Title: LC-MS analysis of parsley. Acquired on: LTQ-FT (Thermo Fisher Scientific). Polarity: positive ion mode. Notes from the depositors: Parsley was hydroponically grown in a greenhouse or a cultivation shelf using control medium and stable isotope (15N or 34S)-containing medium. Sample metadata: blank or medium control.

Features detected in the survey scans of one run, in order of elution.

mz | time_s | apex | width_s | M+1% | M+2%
581.6074 | 798 | 8.1e3 | 25 | - | -
581.6149 | 801 | 8.5e3 | 18 | - | -
526.2231 | 801 | 7.2e3 | 20 | - | -
650.0392 | 801 | 7.1e3 | 20 | - | -
613.9251 | 801 | 6.3e3 | 23 | - | -
480.4652 | 801 | 5.4e3 | 23 | - | -
736.7088 | 801 | 5.2e3 | 18 | - | -
690.6656 | 801 | 4.9e3 | 20 | - | -
287.2213 | 803 | 5.2e3 | 16 | - | -
324.2066 | 805 | 8.7e3 | 14 | 26 | -
650.0292 | 807 | 6.7e3 | 23 | - | -
304.2479 | 812 | 7.7e3 | 178 | - | -
249.2058 | 814 | 7.7e3 | 14 | - | -
172.1693 | 819 | 4.9e3 | 36 | - | -
519.2123 | 825 | 7.0e3 | 2018 | - | -
516.9736 | 825 | 6.6e3 | 1739 | - | -
690.6421 | 825 | 6.2e3 | 20 | - | -
562.0731 | 825 | 5.9e3 | 2015 | - | -
552.5116 | 825 | 5.2e3 | 16 | - | -
518.4639 | 825 | 5.0e3 | 1381 | - | -
264.0037 | 825 | 5.0e3 | 7 | - | -
1104.9992 | 825 | 4.8e3 | 20 | - | -
581.5993 | 828 | 1.0e4 | 20 | - | -
526.2117 | 828 | 9.3e3 | 18 | - | -
650.0254 | 828 | 8.6e3 | 34 | - | -
613.9095 | 828 | 7.0e3 | 20 | - | -
480.4549 | 828 | 6.7e3 | 22 | - | -
736.6889 | 828 | 6.0e3 | 29 | - | -
552.5194 | 828 | 5.3e3 | 31 | - | -
442.0193 | 828 | 4.7e3 | 25 | - | -
324.2067 | 832 | 1.1e4 | 134 | 25 | -
581.6075 | 834 | 7.5e3 | 27 | - | -
279.1588 | 836 | 6.6e3 | 123 | - | -
650.0145 | 839 | 7.5e3 | 14 | - | -
736.6794 | 839 | 5.2e3 | 11 | - | -
249.2059 | 841 | 9.1e3 | 23 | - | -
581.6185 | 845 | 6.5e3 | 25 | - | -
650.0435 | 845 | 5.8e3 | 20 | - | -
526.2259 | 845 | 5.6e3 | 9 | - | -
526.2181 | 850 | 7.2e3 | 27 | - | -
480.4609 | 850 | 5.0e3 | 32 | - | -
736.6979 | 850 | 4.9e3 | 16 | - | -
214.0034 | 852 | 5.9e3 | 25 | - | -
249.2059 | 855 | 9.2e3 | 39 | - | -
581.5960 | 857 | 7.6e3 | 11 | - | -
736.6824 | 857 | 4.9e3 | 14 | - | -
266.2324 | 859 | 8.2e3 | 97 | - | -
581.5829 | 862 | 8.4e3 | 20 | - | -
526.1950 | 862 | 7.9e3 | 23 | - | -
650.0021 | 862 | 7.1e3 | 20 | - | -
613.8921 | 862 | 5.8e3 | 20 | - | -
736.6652 | 862 | 5.1e3 | 14 | - | -
392.2871 | 877 | 6.5e3 | 255 | 16 | -
650.0196 | 880 | 6.5e3 | 55 | - | -
736.6885 | 880 | 4.8e3 | 46 | - | -
581.5988 | 882 | 7.8e3 | 53 | - | -
526.2104 | 882 | 6.7e3 | 44 | - | -
613.9078 | 882 | 5.3e3 | 50 | - | -
480.4548 | 882 | 5.1e3 | 30 | - | -
581.6105 | 887 | 5.1e3 | 14 | - | -
526.2197 | 889 | 4.9e3 | 28 | - | -
266.2324 | 893 | 8.9e3 | 151 | - | -
581.6024 | 912 | 6.6e3 | 14 | - | -
526.2130 | 912 | 5.7e3 | 9 | - | -
613.9134 | 912 | 4.8e3 | 9 | - | -
304.2479 | 914 | 1.0e4 | 164 | - | -
613.8834 | 919 | 5.1e3 | 14 | - | -
581.5735 | 921 | 7.5e3 | 9 | - | -
526.1868 | 921 | 7.4e3 | 11 | - | -
649.9930 | 921 | 6.5e3 | 11 | - | -
480.4333 | 921 | 5.4e3 | 9 | - | -
736.6542 | 921 | 4.8e3 | 18 | - | -
581.5636 | 923 | 6.2e3 | 16 | - | -
526.1792 | 923 | 5.8e3 | 16 | - | -
480.4246 | 923 | 4.7e3 | 7 | - | -
392.2871 | 926 | 6.7e3 | 82 | - | -
581.5890 | 928 | 6.8e3 | 71 | - | -
650.0037 | 928 | 6.0e3 | 48 | - | -
249.2058 | 932 | 7.0e3 | 14 | - | -
526.2129 | 935 | 7.0e3 | 23 | - | -
581.6131 | 935 | 4.7e3 | 11 | - | -
581.6028 | 937 | 7.6e3 | 23 | - | -
650.0296 | 937 | 7.1e3 | 11 | - | -
613.9141 | 937 | 5.0e3 | 27 | - | -
480.4616 | 937 | 5.0e3 | 11 | - | -
249.2058 | 951 | 7.9e3 | 18 | - | -
287.2214 | 951 | 7.0e3 | 146 | - | -
581.5593 | 951 | 5.9e3 | 14 | - | -
581.5721 | 953 | 7.5e3 | 25 | - | -
526.1830 | 953 | 6.2e3 | 11 | - | -
526.1749 | 953 | 5.8e3 | 25 | - | -
613.8803 | 953 | 5.1e3 | 32 | - | -
279.1588 | 955 | 5.3e3 | 16 | - | -
480.4307 | 955 | 5.0e3 | 14 | - | -
249.2059 | 960 | 7.1e3 | 25 | - | -
649.9785 | 962 | 5.7e3 | 23 | - | -
613.9019 | 964 | 5.4e3 | 50 | - | -
581.5898 | 966 | 7.6e3 | 25 | - | -
650.0097 | 966 | 6.3e3 | 20 | - | -
690.6364 | 966 | 4.8e3 | 23 | - | -
1381.2271 | 966 | 4.7e3 | 14 | - | -
480.4332 | 971 | 5.3e3 | 32 | - | -
324.2067 | 973 | 1.1e4 | 71 | - | -
650.0148 | 973 | 6.9e3 | 9 | - | -
526.2037 | 973 | 6.8e3 | 18 | - | -
279.1587 | 975 | 5.0e3 | 55 | - | -
650.0245 | 975 | 4.9e3 | 16 | - | -
526.1957 | 978 | 7.9e3 | 29 | - | -
581.5789 | 980 | 8.6e3 | 9 | - | -
649.9985 | 980 | 7.5e3 | 20 | - | -
480.4360 | 980 | 6.3e3 | 46 | - | -
613.8890 | 980 | 6.0e3 | 64 | - | -
736.6589 | 980 | 5.3e3 | 18 | - | -
690.6252 | 980 | 5.1e3 | 57 | - | -
552.5004 | 980 | 4.8e3 | 32 | - | -
581.5608 | 984 | 8.5e3 | 11 | - | -
649.9793 | 984 | 7.8e3 | 20 | - | -
526.1765 | 984 | 7.8e3 | 11 | - | -
613.8685 | 984 | 6.0e3 | 14 | - | -
172.1689 | 984 | 6.0e3 | 18 | - | -
480.4211 | 984 | 5.9e3 | 11 | - | -
736.6356 | 984 | 5.7e3 | 16 | - | -
552.4820 | 984 | 4.9e3 | 7 | - | -
1381.1992 | 987 | 4.7e3 | 44 | - | -
287.2213 | 993 | 6.4e3 | 59 | - | -
249.2058 | 996 | 7.4e3 | 30 | 23 | -
1381.2121 | 1002 | 5.2e3 | 32 | - | -
581.5836 | 1010 | 8.0e3 | 25 | - | -
526.1900 | 1010 | 7.5e3 | 41 | - | -
736.6663 | 1012 | 5.1e3 | 30 | - | -
249.2059 | 1014 | 7.8e3 | 21 | - | -
480.4467 | 1014 | 4.8e3 | 37 | - | -
581.5951 | 1019 | 8.6e3 | 38 | - | -
526.2052 | 1019 | 7.6e3 | 31 | - | -
613.9040 | 1019 | 6.0e3 | 27 | - | -
480.4508 | 1019 | 5.3e3 | 41 | - | -
736.6788 | 1019 | 4.9e3 | 32 | - | -
552.5153 | 1019 | 4.8e3 | 31 | - | -
1381.2289 | 1021 | 4.7e3 | 18 | - | -
304.2479 | 1023 | 8.1e3 | 391 | - | -
249.2058 | 1023 | 8.0e3 | 11 | 19 | -
581.6155 | 1023 | 7.3e3 | 9 | - | -
526.2214 | 1023 | 7.1e3 | 30 | - | -
279.1588 | 1023 | 6.2e3 | 91 | - | -
480.4663 | 1023 | 5.0e3 | 9 | - | -
613.9261 | 1023 | 4.8e3 | 11 | - | -
480.4566 | 1026 | 4.7e3 | 14 | - | -
526.2136 | 1028 | 5.2e3 | 27 | - | -
581.6053 | 1028 | 4.9e3 | 18 | - | -
526.1902 | 1033 | 7.3e3 | 14 | - | -
287.2214 | 1033 | 6.2e3 | 52 | - | -
172.1691 | 1033 | 4.9e3 | 25 | - | -
249.2057 | 1035 | 6.6e3 | 13 | - | -
266.2324 | 1037 | 7.9e3 | 79 | - | -
480.4419 | 1039 | 6.3e3 | 27 | - | -
526.1777 | 1041 | 6.7e3 | 13 | - | -
581.5616 | 1041 | 6.4e3 | 13 | - | -
649.9809 | 1041 | 5.2e3 | 18 | - | -
480.4244 | 1041 | 5.2e3 | 20 | - | -
581.5707 | 1046 | 9.9e3 | 13 | - | -
526.1865 | 1046 | 8.6e3 | 20 | - | -
649.9912 | 1046 | 8.2e3 | 18 | - | -
736.6500 | 1046 | 6.2e3 | 11 | - | -
552.4952 | 1046 | 4.7e3 | 20 | - | -
613.8970 | 1053 | 4.7e3 | 9 | - | -
650.0215 | 1057 | 8.7e3 | 11 | - | -
613.9062 | 1060 | 7.3e3 | 20 | - | -
480.4484 | 1060 | 7.1e3 | 23 | - | -
736.6836 | 1060 | 6.1e3 | 11 | - | -
442.0154 | 1060 | 4.8e3 | 18 | - | -
581.5936 | 1062 | 9.9e3 | 20 | - | -
526.2049 | 1062 | 9.1e3 | 23 | - | -
552.5148 | 1062 | 5.8e3 | 16 | - | -
581.5763 | 1068 | 8.3e3 | 9 | - | -
526.1886 | 1068 | 8.0e3 | 9 | - | -
649.9953 | 1068 | 7.9e3 | 9 | - | -
736.6573 | 1068 | 5.8e3 | 9 | - | -
480.4343 | 1068 | 5.6e3 | 9 | - | -
690.6183 | 1068 | 5.0e3 | 9 | - | -
552.4973 | 1068 | 4.9e3 | 9 | - | -
581.5641 | 1071 | 7.4e3 | 11 | - | -
526.1780 | 1071 | 6.6e3 | 11 | - | -
649.9808 | 1071 | 6.5e3 | 9 | - | -
480.4247 | 1071 | 4.9e3 | 16 | - | -
650.0125 | 1075 | 7.4e3 | 20 | - | -
581.5880 | 1078 | 8.9e3 | 23 | - | -
526.1996 | 1078 | 8.1e3 | 18 | - | -
613.8970 | 1078 | 6.1e3 | 18 | - | -
736.6750 | 1078 | 5.7e3 | 23 | - | -
690.6341 | 1078 | 5.4e3 | 16 | - | -
526.2057 | 1082 | 8.3e3 | 18 | - | -
172.1691 | 1087 | 4.9e3 | 68 | - | -
480.4515 | 1087 | 4.8e3 | 20 | - | -
581.6043 | 1091 | 8.1e3 | 23 | - | -
526.2136 | 1091 | 7.3e3 | 20 | - | -
650.0220 | 1091 | 6.5e3 | 20 | - | -
480.4567 | 1091 | 6.4e3 | 9 | - | -
613.9149 | 1091 | 5.6e3 | 18 | - | -
526.1743 | 1093 | 7.8e3 | 20 | - | -
249.2058 | 1093 | 7.5e3 | 27 | - | -
